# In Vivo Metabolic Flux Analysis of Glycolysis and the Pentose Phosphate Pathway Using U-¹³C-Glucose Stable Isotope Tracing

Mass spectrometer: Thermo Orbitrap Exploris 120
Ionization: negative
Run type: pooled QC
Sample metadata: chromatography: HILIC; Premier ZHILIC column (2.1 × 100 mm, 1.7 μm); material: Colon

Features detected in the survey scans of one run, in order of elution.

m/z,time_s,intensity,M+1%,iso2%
82.9609,103,5.1e4,-,-
137.0069,103,3.6e4,-,-
132.9002,103,2.4e4,-,-
73.0295,104,1.9e5,-,-
138.0560,104,1.2e5,8,-
84.9907,104,1.2e5,-,-
72.9931,104,1.1e5,-,-
75.0087,104,8.2e4,-,-
108.0203,104,5.1e4,-,-
99.9258,104,4.4e4,-,-
122.0346,104,2.6e4,-,-
104.0128,104,1.4e5,-,-
129.0557,104,6.8e4,-,-
150.0183,104,5.9e4,-,-
92.0254,104,4.2e4,-,-
121.0156,105,1.7e5,-,-
130.0873,105,1.1e5,-,-
112.0152,105,9.3e4,-,-
74.0247,105,6.8e4,-,-
73.0295,105,2.0e5,-,-
93.0094,105,2.6e4,-,-
82.0172,105,2.1e4,-,-
71.0138,106,2.7e5,-,-
80.0016,106,2.7e5,3,-
128.0353,106,1.2e5,-,-
92.0128,106,8.9e4,11,21
122.0345,106,4.2e4,-,-
122.0232,106,2.8e4,-,-
133.0157,106,2.6e4,-,-
156.0192,106,2.4e4,-,-
142.0161,106,2.3e4,-,-
88.0404,106,1.2e5,-,-
150.0184,106,1.1e5,-,-
117.9287,106,1.1e5,-,-
85.0294,106,1.1e5,-,-
115.0037,106,8.6e4,-,-
79.0176,106,7.6e4,-,-
80.9168,106,6.7e4,-,-
126.0309,106,6.3e4,-,-
126.9050,106,5.7e4,-,-
